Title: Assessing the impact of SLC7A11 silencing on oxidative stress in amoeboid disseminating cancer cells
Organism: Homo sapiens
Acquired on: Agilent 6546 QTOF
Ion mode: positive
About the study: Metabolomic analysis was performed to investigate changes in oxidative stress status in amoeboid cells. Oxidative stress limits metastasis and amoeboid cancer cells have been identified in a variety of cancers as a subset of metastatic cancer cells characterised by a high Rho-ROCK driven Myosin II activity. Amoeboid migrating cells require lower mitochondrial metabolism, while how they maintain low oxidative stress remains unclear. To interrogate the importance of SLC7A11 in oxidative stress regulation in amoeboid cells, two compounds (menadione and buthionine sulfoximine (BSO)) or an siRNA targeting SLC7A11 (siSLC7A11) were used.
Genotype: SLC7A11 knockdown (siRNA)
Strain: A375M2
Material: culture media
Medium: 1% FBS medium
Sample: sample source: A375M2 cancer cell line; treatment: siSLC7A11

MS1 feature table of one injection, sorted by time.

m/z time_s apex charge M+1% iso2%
212.036 646 1.8e4 - - -
383.167 646 1.6e4 - - -
296.157 646 1.3e4 1 26 -
113.004 646 1.2e4 - - -
128.069 646 9.4e3 - - -
374.167 646 7.8e3 - - -
251.100 646 7.4e3 - - -
649.146 646 7.0e3 - - -
655.162 646 5.7e3 - - -
273.088 648 2.9e4 - - -
377.042 648 2.4e4 - - -
348.235 648 2.2e4 - - -
396.149 648 2.1e4 1 30 -
393.007 648 1.9e4 - - -
399.023 648 1.8e4 - - -
867.646 648 1.5e4 - - -
867.445 648 1.4e4 - - -
1083.803 648 1.3e4 2 114 -
867.845 648 1.3e4 - - -
261.019 648 1.2e4 - - -
1084.055 648 1.2e4 2 88 -
568.969 648 1.0e4 - - -
265.102 648 1.0e4 - - -
257.093 648 7.4e3 - - -
199.052 648 7.2e3 - - -
1089.302 648 6.5e3 1 86 -
1090.058 648 6.0e3 - - -
197.007 649 3.5e4 2 27 -
260.183 649 2.6e4 - - -
274.095 649 1.6e4 - - -
867.240 649 1.3e4 - - -
100.020 649 1.0e4 - - -
206.050 649 8.0e3 - - -
323.144 649 7.3e3 - - -
342.120 649 6.6e3 - - -
764.120 649 5.6e3 1 62 -
497.155 652 6.4e3 - - -
1698.949 652 6.4e3 - - -
1624.007 653 6.5e3 - - -
1657.729 653 6.0e3 - - -
456.175 655 1.0e4 - - -
296.157 656 1.4e4 - - -
701.486 656 1.1e4 - - -
1682.775 656 5.6e3 - - -
101.070 657 4.0e4 - - -
115.085 657 3.2e4 - - -
301.110 657 2.2e4 - - -
183.147 657 1.8e4 - - -
112.111 657 1.5e4 - - -
169.132 657 1.2e4 - - -
125.069 657 9.9e3 - - -
229.152 658 8.5e3 - - -
201.066 658 8.2e3 - - -
230.045 659 4.0e4 - - -
532.119 659 1.6e4 - - -
158.025 659 1.0e4 - - -
170.098 659 6.9e3 - - -
113.004 659 6.7e3 - - -
416.082 659 6.3e3 - - -
348.113 660 1.3e4 - - -
454.084 660 7.9e3 - - -
537.145 661 2.0e4 - - -
497.153 661 9.5e3 - - -
708.212 662 9.8e3 - - -
686.230 663 3.9e4 1 37 -
304.208 663 1.1e4 - - -
213.067 664 7.0e3 - - -
198.950 665 8.3e3 - - -
176.969 665 5.9e3 - - -
841.229 666 9.8e3 - - -
456.174 666 8.0e3 - - -
336.188 667 1.7e4 - - -
1051.293 667 1.4e4 - - -
841.037 667 9.4e3 - - -
102.924 667 8.0e3 - - -
1051.790 667 7.0e3 - - -
1051.031 667 6.5e3 - - -
1056.532 667 5.9e3 - - -
1056.783 667 5.8e3 - - -
290.070 668 2.3e4 - - -
118.919 668 1.9e4 - - -
440.143 668 1.8e4 - - -
841.238 668 1.3e4 - - -
1051.045 668 1.2e4 2 95 -
212.035 668 9.9e3 - - -
841.432 668 9.6e3 - - -
431.141 668 9.1e3 - - -
470.094 668 7.3e3 - - -
337.079 669 1.5e4 - - -
116.940 669 7.4e3 - - -
841.444 669 7.2e3 - - -
356.062 670 4.1e4 - - -
196.905 670 2.8e4 - - -
273.164 670 2.1e4 - - -
889.233 670 5.8e3 - - -
158.959 671 1.2e4 - - -
236.897 671 8.1e3 - - -
568.968 671 7.9e3 - - -
119.917 671 7.4e3 - - -
214.915 672 3.5e4 - - -
